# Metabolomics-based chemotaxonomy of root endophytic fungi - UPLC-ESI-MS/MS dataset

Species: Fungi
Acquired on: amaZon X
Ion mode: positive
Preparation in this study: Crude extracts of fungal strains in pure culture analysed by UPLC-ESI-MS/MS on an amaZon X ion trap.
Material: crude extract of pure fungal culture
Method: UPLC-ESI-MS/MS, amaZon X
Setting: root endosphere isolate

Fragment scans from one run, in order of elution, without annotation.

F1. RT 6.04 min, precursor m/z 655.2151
353.0085 4
364.0483 3
394.0667 12
395.0907 2
460.1226 3
462.1751 4
463.1050 2
488.0758 57
489.1265 20
490.1065 22
491.1254 4
492.0732 3
518.1175 100
519.1110 30
520.0598 3
582.7406 2
600.5887 2
630.0614 2
636.0751 3
637.0983 5
637.9343 2
649.8032 2

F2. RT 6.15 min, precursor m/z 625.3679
272.2635 2
273.1954 2
325.0889 5
363.9747 5
365.1503 3
460.1090 9
461.2070 3
462.1309 12
463.0563 5
465.1814 3
487.1060 8
488.0983 100
489.1382 22
490.0540 5
501.1816 4
550.3590 2
563.9705 3
567.3346 3
579.2224 6
580.1698 3
588.0229 3
596.2507 4
602.2869 3
606.1700 2
607.1985 3
608.1974 3
614.9906 3
617.6802 2

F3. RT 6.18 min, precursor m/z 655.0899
364.9867 18
431.7424 22
444.9312 14
460.0733 17
467.2098 15
469.2279 21
475.1781 15
488.1201 40
500.0894 17
507.8006 14
517.1067 14
518.0537 100
519.0050 32
549.6329 18
608.8494 24
619.0322 16
621.9965 24
623.5225 15
624.2275 16
625.6414 19
631.9303 16
634.0725 19
636.0684 56
636.2751 16
636.6433 28
637.0259 41
637.2443 15
638.1675 36

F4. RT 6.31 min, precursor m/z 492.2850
204.1427 65
221.0842 39
265.0221 37
311.0052 56
325.0549 70
328.9509 45
331.0828 37
337.0893 45
346.2094 46
351.0542 43
361.8601 44
368.1169 41
419.0007 45
433.2719 40
434.0908 45
446.1075 55
448.2813 40
450.1663 67
453.4920 41
455.1512 60
462.0963 47
464.1790 37
473.1777 100
474.2485 91
475.0507 73
475.2455 51
476.0072 71
481.2060 57

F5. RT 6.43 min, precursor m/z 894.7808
447.3389 60
675.5859 58
732.3655 46
745.2095 49
748.3860 100
749.4828 77
757.4418 45
773.8784 55
780.0208 57
784.6155 49
804.6602 70
810.1854 51
823.8969 58
833.5841 55
834.4799 61
841.9300 51
843.9366 84
856.7758 67
858.3871 53
862.6470 94
862.9653 72
870.1805 46
873.8996 48
874.1420 65
874.3493 68
875.4128 74
876.3751 90
884.0533 83

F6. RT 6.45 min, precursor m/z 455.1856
203.1779 15
239.0445 18
264.0874 16
310.0286 15
325.2109 15
332.8677 16
355.0155 18
382.8661 18
393.1501 17
396.0901 22
409.2891 23
417.9993 16
421.9839 17
425.0787 29
430.9162 26
432.9170 22
434.4121 23
434.7039 29
435.2525 43
436.1624 96
437.1953 58
438.1294 100
438.9591 15
439.2381 26
441.1777 20
443.8524 29
445.2234 20
446.8981 21

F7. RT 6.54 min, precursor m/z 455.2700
212.9596 12
276.7094 12
289.2094 12
326.0209 12
350.0991 19
391.8029 13
395.0725 18
395.9904 17
399.1850 11
404.8971 11
408.8726 29
410.1542 33
413.1078 13
417.3040 21
418.1856 12
419.1338 15
420.1243 21
423.2719 12
424.2932 22
430.9281 15
432.7668 36
434.8050 17
435.9859 22
436.2661 21
437.1784 100
437.9738 33
438.1965 40
440.8969 14

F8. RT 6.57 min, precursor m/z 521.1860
194.9930 18
264.0531 19
347.0843 17
348.0027 22
356.0683 24
356.9904 18
390.8041 18
402.1579 41
403.9625 20
409.7505 25
461.8774 26
467.9051 24
474.8626 26
475.9420 17
478.9554 21
479.3583 24
484.0833 34
489.7426 17
490.0186 20
494.2212 24
500.7581 25
502.1399 31
503.2469 100
504.1632 49
504.9865 24
505.2772 32
510.7407 18
513.7011 17

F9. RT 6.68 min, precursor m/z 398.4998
126.1001 46
133.0304 34
149.0218 38
157.1388 98
159.0785 70
169.0268 45
175.1469 86
209.0218 36
217.0219 37
243.1016 47
253.1815 92
271.1393 38
310.1685 36
327.3577 100
338.0334 53
355.1670 45
377.8201 33
379.0736 84
380.1899 92
381.3114 64
381.8799 47
382.2718 82
383.2676 44
383.9283 41
391.0907 76
392.9594 35
393.8947 64
394.2256 33

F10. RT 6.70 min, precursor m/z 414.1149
122.0323 18
139.0501 49
140.0850 83
141.0623 17
159.9307 11
202.1100 10
209.1359 11
213.0677 9
220.0125 16
237.0254 12
269.1954 12
274.0714 10
294.0173 9
302.2017 10
310.0563 14
312.1180 13
326.9912 10
367.6683 11
369.0994 16
384.7292 12
387.9070 11
394.1458 13
394.3014 9
394.8726 20
395.0883 32
395.2645 19
396.1754 100
397.1669 72

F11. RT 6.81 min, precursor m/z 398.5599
147.0983 31
171.1469 34
205.1440 31
234.0518 37
267.0824 29
269.0222 55
279.0996 28
297.0905 42
310.1418 78
323.1155 34
330.0407 55
335.9668 29
338.0013 42
338.9517 47
344.1471 31
351.0136 38
352.3057 30
353.3969 30
363.1790 31
380.1196 87
380.3500 100
381.0540 52
381.2126 43
381.9809 43
387.8767 34
388.6721 29
391.1779 41
392.8978 30

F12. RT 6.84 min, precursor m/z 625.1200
201.0391 6
265.1580 4
283.0023 3
299.0716 7
307.0484 11
312.0840 4
325.0746 54
326.0996 12
338.0467 3
351.0103 20
460.0216 3
462.1671 100
463.1527 29
464.1589 4
487.1620 3
488.0684 81
489.1609 22
490.0870 5
505.1239 6
562.0408 3
565.1625 3
579.2321 3
589.0312 4
605.0967 5
606.2710 4
606.8698 4
607.2178 6
608.1357 6

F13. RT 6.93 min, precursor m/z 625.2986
248.9905 12
307.9980 12
325.0623 23
350.9724 13
369.0579 45
462.1101 67
463.2479 20
488.1165 100
489.1149 22
499.1617 15
513.2408 21
561.1884 12
562.2013 12
571.2798 22
580.1463 18
582.8715 12
583.8114 16
585.4407 15
589.2866 21
594.0561 12
602.6732 13
605.4868 18
605.9261 28
606.1638 24
606.6724 13
607.1003 38
608.2889 23
609.5739 13

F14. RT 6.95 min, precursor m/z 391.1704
107.1467 7
148.9775 28
222.1647 9
228.1183 10
235.0205 10
236.9381 8
247.8971 13
249.0975 9
251.1264 7
265.1337 7
271.0675 44
329.8942 8
343.9623 8
345.2589 8
351.1466 9
352.8416 10
354.7740 12
356.1703 30
357.0770 11
366.7005 22
369.2316 13
372.1674 19
373.2355 64
373.9258 7
374.2368 100
375.1024 17
375.2809 8
388.0044 8

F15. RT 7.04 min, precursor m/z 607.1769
369.1221 22
411.4126 10
462.8656 10
497.8969 13
528.5226 10
532.3110 14
544.8078 19
546.6558 10
555.2084 12
558.9622 12
559.9792 13
560.9246 13
565.0265 22
574.7718 15
578.0216 11
578.5071 10
579.1160 12
582.6771 17
584.7668 11
585.9335 14
587.7328 19
588.1480 23
588.6372 40
589.1161 100
590.0853 21
596.6637 20
597.1489 16
597.6606 11

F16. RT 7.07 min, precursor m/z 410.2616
162.0533 26
163.1156 18
190.0531 56
210.1379 19
242.0748 26
252.0462 17
268.0119 45
283.1425 100
284.1349 22
296.1757 29
309.1059 17
311.0535 34
311.8593 17
336.0812 17
362.9569 17
365.0566 16
379.0840 23
382.1381 16
387.2302 21
390.6847 14
391.1753 48
392.0889 58
392.4322 36
393.1947 31
394.2527 17
399.7487 15
400.0258 21
401.2729 16

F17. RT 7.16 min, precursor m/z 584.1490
394.0548 3
421.1497 3
454.1793 5
477.5842 3
520.5344 4
524.4795 4
532.5845 4
538.1072 5
539.0001 5
552.1781 9
552.6757 4
553.2726 4
561.3392 3
564.5760 5
565.0549 6
565.3228 8
565.6897 11
566.1784 27
566.6281 9
567.3080 5
568.2750 9
574.2593 5
574.6548 100
575.1570 51
575.6128 8
575.7445 4
576.1978 10
582.4341 5

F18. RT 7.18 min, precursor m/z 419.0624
121.0974 60
149.1008 84
270.9895 86
271.1710 18
274.2609 25
277.1761 20
293.1614 33
339.1786 20
347.0984 41
349.1597 39
350.2418 19
357.9283 21
374.1145 31
376.1847 20
389.2893 21
390.1763 21
391.9429 29
394.7770 22
395.6907 25
397.6858 22
399.3973 32
400.1708 63
401.1499 100
403.1788 22
409.2242 21
410.1443 37
416.4522 55
417.2584 33

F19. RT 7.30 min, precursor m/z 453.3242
214.0363 31
239.0580 21
252.1903 21
253.0115 25
312.3031 21
333.2473 33
342.0420 23
367.1317 24
375.0904 30
378.8588 21
395.9919 26
401.1456 23
408.8363 20
409.1840 31
410.1198 24
412.9919 43
417.1551 24
424.1970 35
428.1990 22
430.2933 50
432.1990 25
433.1027 24
433.9277 37
434.1285 72
434.5268 25
435.2382 62
436.1661 100
436.3269 29

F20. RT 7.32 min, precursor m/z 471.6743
183.0703 50
228.0655 26
255.0968 59
261.0307 31
366.1786 29
395.0661 43
401.0952 62
407.0112 27
409.1745 39
411.2048 36
413.2601 38
426.1074 26
428.2517 30
431.9576 27
435.2058 34
436.0991 34
440.9242 42
445.2171 48
447.9256 31
448.2110 26
448.7287 32
451.3466 31
452.0517 54
453.0310 61
453.2819 60
454.0343 39
454.2794 70
455.1776 100

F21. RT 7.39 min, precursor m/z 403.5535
207.0472 5
216.9782 4
253.0532 9
253.9549 4
305.0879 4
326.9709 3
328.1634 4
341.3361 3
342.0601 8
348.6545 5
359.1138 4
362.7737 3
368.1649 4
370.0400 8
371.2343 4
373.0690 60
374.0630 19
375.0880 6
377.1689 4
382.0411 5
385.0919 6
385.2567 5
386.3249 7
386.9963 4
388.0740 100
388.7012 4
389.0258 14
395.1430 5

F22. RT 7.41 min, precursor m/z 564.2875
257.3029 36
310.0842 31
337.1083 37
400.2288 44
433.8916 29
453.1468 35
476.1274 31
483.0330 30
489.0950 38
495.2265 35
497.0844 29
499.1714 44
501.1508 52
502.7420 29
517.0753 56
522.5094 31
526.4468 32
529.1655 40
539.3358 37
540.0057 35
540.6443 31
545.2653 35
546.0841 94
546.3489 59
546.8053 48
547.2819 100
548.2842 74
554.6421 38

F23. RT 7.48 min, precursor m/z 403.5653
121.1643 10
210.1154 12
265.2096 8
270.1595 12
283.2619 9
301.1846 14
322.8968 12
343.1767 11
344.0291 12
357.9491 13
359.0558 14
360.0948 8
365.4429 9
367.1523 20
368.2804 11
373.0264 52
374.1997 19
377.9584 8
379.0461 9
381.7730 15
383.4029 9
384.1191 33
385.1014 24
386.0899 32
387.1637 29
388.0750 100
389.1027 19
390.1244 8

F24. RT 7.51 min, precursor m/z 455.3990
227.1614 14
261.1382 49
262.1481 10
273.0550 14
299.1345 11
336.2129 13
337.0930 11
338.2369 11
376.1603 14
381.7572 10
401.1664 13
409.1883 15
410.2747 33
412.8853 10
417.2099 12
418.2426 11
419.1923 20
420.2376 11
427.3210 17
432.4564 17
434.4469 14
436.1386 31
437.2314 100
437.8275 13
438.2237 53
439.2441 17
442.1157 11
447.5400 13

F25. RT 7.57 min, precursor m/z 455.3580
168.0529 18
255.2272 26
261.2096 18
271.2066 20
342.8906 18
356.1784 20
375.1651 30
396.1435 25
397.3090 45
409.2791 38
411.0327 21
413.6975 23
415.1484 24
419.2180 26
427.0955 32
427.3197 32
427.8730 21
436.2139 57
436.7035 31
437.1748 86
438.0944 100
438.3373 32
438.7130 25
439.0333 17
439.2914 54
439.9915 24
446.1476 19
448.0533 17

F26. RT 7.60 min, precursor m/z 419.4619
235.0969 30
237.1239 50
270.9811 20
277.8787 19
287.0804 16
315.1420 22
345.1118 24
346.0850 16
347.2124 23
363.2177 16
373.2449 19
375.2816 21
378.1019 18
382.1593 22
385.2844 28
388.2422 15
394.7406 22
399.6621 24
400.2952 31
400.7520 18
401.1202 25
401.7724 18
402.2921 29
403.1861 100
403.3714 16
409.0861 22
411.2144 15
412.1169 27

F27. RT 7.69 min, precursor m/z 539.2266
169.0817 17
194.9865 24
228.0217 16
311.3041 16
341.0578 100
342.0156 20
367.0648 67
393.0873 39
461.1793 16
473.6812 18
479.1992 18
479.7455 30
480.1383 16
494.2212 22
503.3662 16
510.6835 22
513.9659 21
515.6848 24
516.4564 15
519.3700 23
519.8979 21
520.1517 26
520.8085 19
521.2399 28
522.2955 37
522.9226 20
523.1810 50
533.6967 21

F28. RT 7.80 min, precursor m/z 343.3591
159.0839 4
169.9280 4
186.2092 6
198.0845 12
240.1861 100
241.2390 7
241.9281 8
242.9855 6
244.9508 45
255.0116 15
257.1590 10
261.9984 8
269.0863 4
282.0100 11
287.9280 5
297.9684 5
298.9987 6
300.8946 10
301.9013 10
309.1175 5
319.9905 7
320.8961 5
321.7756 5
324.3091 5
325.1174 8
327.1049 8
332.9283 10
335.2720 10

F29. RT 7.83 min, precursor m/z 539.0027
255.0665 23
324.1375 15
379.0844 17
421.0869 14
434.1412 21
475.0566 15
478.0689 12
478.4923 16
478.8279 20
479.1590 19
481.0400 18
482.7690 16
493.7743 18
497.7632 23
506.0218 12
507.0400 14
508.0930 22
509.2758 21
515.8378 13
516.6172 13
518.6019 18
519.2346 100
519.5927 14
519.9336 15
520.2679 56
521.2287 36
522.0533 26
523.1908 43

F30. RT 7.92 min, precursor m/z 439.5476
199.1249 20
263.0952 8
267.0477 8
279.1574 12
283.1216 18
285.1053 100
286.1224 20
295.2670 15
318.1496 10
335.1384 12
351.1876 12
381.1415 9
388.0843 11
393.1962 18
403.2403 19
404.2097 8
409.1618 7
410.0458 11
412.2675 9
415.9946 8
416.3338 8
416.7465 8
420.2417 14
420.8064 8
421.2818 90
422.1350 34
423.1784 17
430.7479 9

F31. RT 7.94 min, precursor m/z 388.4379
119.9594 22
177.1017 16
184.0930 21
188.1003 21
213.1095 26
219.1619 100
240.2753 20
245.1492 17
263.1375 12
282.9615 16
290.1494 18
301.1154 14
308.9910 15
310.0677 13
312.0899 13
328.8135 12
342.2532 16
343.1589 14
348.8125 21
353.2637 24
360.1479 32
363.6644 15
365.7030 44
366.8723 13
369.2081 27
370.0957 74
371.1798 54
375.0534 18

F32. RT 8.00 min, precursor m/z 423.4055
154.1770 4
223.0341 24
241.1599 3
242.0532 4
274.8656 7
277.1075 42
278.0768 6
295.1378 100
296.1597 11
308.9606 4
323.1801 5
329.0842 5
335.2116 3
336.8031 3
351.0624 73
352.1419 7
369.1406 78
370.0796 16
371.0994 4
382.0849 4
389.2048 4
400.4618 9
401.2417 7
403.1138 18
403.2557 9
404.1133 5
404.8504 6
406.6788 3

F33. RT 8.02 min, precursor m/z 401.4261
129.1086 9
183.1084 9
201.0795 100
202.0480 10
255.1758 3
293.0166 3
311.0604 23
329.0714 33
330.1216 4
383.1262 8

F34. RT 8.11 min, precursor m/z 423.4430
149.1468 12
223.0366 24
229.2496 14
241.0615 17
267.2980 13
281.1779 24
295.1613 100
296.0884 23
300.0528 19
309.9610 15
325.2603 19
351.0823 95
357.9593 16
369.0795 70
369.9979 17
371.9903 14
376.8969 20
381.9594 13
394.3171 16
395.1784 15
397.3971 13
404.8404 15
405.0728 31
405.3994 15
406.2170 35
407.2281 79
414.1934 25
421.8036 33

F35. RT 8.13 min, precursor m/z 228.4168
123.9193 21
128.1145 9
148.1424 7
170.1158 62
175.1145 6
180.9228 6
181.9618 14
184.1156 40
184.9282 100
187.0060 87
193.2406 12
208.2405 9
210.1459 5
211.1159 65
218.9703 41
225.9908 9

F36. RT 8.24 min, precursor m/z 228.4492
135.0989 26
136.0797 5
154.0303 15
155.0205 10
157.0529 19
172.1463 15
174.1155 35
182.1732 5
184.0512 5
184.9908 18
187.0011 37
209.1623 100
209.9276 9
213.8345 12

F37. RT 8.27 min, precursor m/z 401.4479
129.1385 12
183.0536 20
201.1052 100
202.1589 16
213.0725 7
253.7465 6
255.1851 55
256.1187 9
300.9943 10
303.1992 8
310.9845 14
328.9685 13
329.1550 17
338.1555 6
340.8198 9
341.9146 6
355.1522 7
356.0589 6
356.2933 6
358.2174 8
365.0160 6
365.3166 6
372.9812 11
383.2464 24
383.8840 7
384.2259 7
385.0648 17
387.9831 11

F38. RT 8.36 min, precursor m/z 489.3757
216.8814 32
261.0916 22
271.0844 23
312.7415 34
327.1674 27
341.1783 23
372.0220 22
382.0445 21
414.1197 21
420.1603 28
429.2884 44
430.1965 20
431.0280 34
442.0656 45
443.0656 57
444.3036 41
445.0040 22
458.0822 19
460.2365 21
464.9879 20
470.2948 100
471.3868 42
471.9036 34
472.2371 54
474.4092 22
475.3248 21
479.7405 23
483.0308 24

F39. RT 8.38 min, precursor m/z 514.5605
273.9530 12
299.1204 6
334.0464 10
334.9573 6
379.9443 41
381.0038 13
382.0616 6
454.1470 8
455.2365 17
468.0131 24
469.0311 6
470.0170 5
472.0753 5
484.0969 5
485.6942 6
486.2108 14
489.5279 5
492.5021 10
494.5451 6
494.8293 5
495.3489 25
496.3234 100
497.2787 24
497.7067 5
498.0460 14
498.2839 18
504.2104 6
506.3224 7

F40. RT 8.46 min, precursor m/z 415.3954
115.1010 3
119.1374 100
120.0999 9
127.1182 8
133.0879 17
151.0582 3
152.1170 3
217.1160 2
247.0481 8
248.0801 2
259.0515 8
277.0882 13
278.0932 3
279.0753 7
294.7706 4
295.0683 34
296.0788 4
387.9286 2
397.1634 18
398.1323 4

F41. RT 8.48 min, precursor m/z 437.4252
159.0184 3
176.9338 2
203.0529 3
228.1579 10
229.0540 12
259.1701 5
276.1782 3
293.0845 4
295.0217 5
303.0964 100
304.1149 17
305.0355 3
333.9596 4
336.2719 3
347.1152 2
349.1443 8
350.2414 3
351.9282 5
377.1469 3
407.2227 10
408.0218 6
419.2332 3
435.4926 2

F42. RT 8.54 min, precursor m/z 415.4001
115.0878 3
117.1155 5
119.1202 100
120.1118 13
127.0202 9
133.1135 12
134.0987 2
151.1314 4
217.0634 2
247.0139 7
259.0796 7
277.0987 10
279.1061 10
295.0622 44
297.0670 3
370.0442 3
397.1383 23
398.1264 2

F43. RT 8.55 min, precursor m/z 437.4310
169.0791 3
210.2287 3
242.9023 4
243.1412 5
259.0751 5
261.8040 3
303.0693 100
304.1223 9
305.1394 4
320.2603 3
324.2800 5
337.1479 5
355.2775 4
377.1624 4
378.1467 3
382.1155 3
401.2722 7
407.1811 15
408.9992 4
414.3973 3
417.9897 4
418.2462 4
419.2159 12
420.3382 6
421.1984 10
423.2205 8
424.4593 3
425.9906 4

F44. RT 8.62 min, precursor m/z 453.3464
152.1578 15
153.1151 19
155.9268 21
240.1708 34
244.0843 19
280.1438 18
281.1697 22
353.0722 15
375.1502 23
397.9351 21
407.0742 14
407.3495 24
409.1724 29
411.1184 21
417.2596 20
418.2628 15
430.4303 24
431.4754 28
432.4290 16
433.7621 13
434.0149 23
434.2239 32
434.4086 14
434.8252 27
435.1962 100
437.3094 79
441.3670 13
443.1950 22

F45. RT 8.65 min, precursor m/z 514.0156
236.0505 18
274.0345 10
328.2072 8
333.8101 11
334.0576 12
380.0024 88
397.0804 9
415.0553 9
429.1523 20
441.2070 12
455.1221 26
466.2556 8
467.0890 9
469.0239 22
469.3360 14
478.2836 31
479.1645 10
487.1738 14
492.7865 9
494.2903 79
494.5805 10
495.3123 57
496.3465 100
496.8130 17
497.2455 22
497.9703 13
498.3970 12
501.8972 11

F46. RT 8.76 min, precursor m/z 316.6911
102.1349 58
106.0858 4
118.1457 3
120.1426 100
178.0218 3
188.0531 4
210.1783 4
215.1684 4
216.9288 8
242.0842 3
244.8973 2
264.1643 8
265.2748 2
268.8370 3
270.1610 3
272.2913 62
273.2852 13
275.8792 2
282.2715 25
282.8066 2
287.0005 6
290.2405 3
296.3072 7
297.1681 10
298.2932 6
299.0066 6
300.3111 49
314.8270 3

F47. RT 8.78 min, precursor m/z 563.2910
393.2737 4
397.1907 4
417.1216 5
457.3343 4
467.2054 7
470.3013 6
491.1412 17
492.1256 5
501.1050 6
503.6780 4
516.1345 5
518.3143 6
519.1919 100
520.1746 13
521.0674 5
521.2916 5
521.7722 4
532.0268 3
539.6392 4
542.9406 4
544.3273 6
544.8625 4
545.1421 6
545.4026 5
545.9243 4
546.1975 7
547.1128 12
553.1176 4

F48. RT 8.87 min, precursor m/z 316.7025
105.1156 25
106.1385 42
116.1413 18
120.0890 21
183.0218 21
195.0587 19
216.8719 100
217.0347 37
217.9279 23
219.0617 19
232.0094 22
241.0220 24
254.3052 22
255.8525 20
270.0564 28
270.2858 32
272.2965 76
273.9357 28
282.8068 21
287.0217 28
289.8713 37
290.9919 18
297.3349 20
298.2861 25
299.0513 46
299.9455 39
300.3763 37
315.0879 19

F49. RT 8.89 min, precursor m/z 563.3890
299.1169 6
303.1173 9
397.1208 11
416.3038 5
447.3443 5
465.1638 8
481.9526 6
491.0271 14
505.2701 6
507.1469 8
515.8073 7
518.2175 9
519.1341 100
520.1899 25
520.6793 8
521.2935 11
521.7431 9
522.5868 8
534.3253 6
539.3701 7
543.3926 6
543.8423 10
544.2238 7
544.8955 10
545.1802 13
546.2269 29
547.2484 11
553.1923 13

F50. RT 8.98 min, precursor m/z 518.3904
184.0803 100
185.0726 8
185.8947 4
319.3952 3
344.2497 4
356.3300 10
361.2141 3
439.2756 3
466.8178 4
470.9978 5
472.0501 3
473.0858 6
476.0775 8
477.0628 4
481.2847 7
484.2415 3
495.2383 3
496.0305 4
498.5060 6
499.2065 7
499.4223 4
500.3046 88
500.8842 7
501.2884 31
502.2568 7
508.8995 4
510.3551 3
514.0819 4

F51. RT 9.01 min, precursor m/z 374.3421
170.0891 6
171.1314 6
175.2263 10
177.0902 8
195.2079 6
200.1043 7
205.2409 9
213.2082 8
249.1715 6
255.2280 6
274.0731 54
275.1232 12
282.1611 7
282.9934 8
318.0750 63
319.1219 13
332.0667 63
333.0748 16
346.1974 41
347.2537 6
350.0176 16
351.0924 30
351.9291 10
353.0824 10
355.1260 7
356.1742 100
357.1930 25
371.3566 8
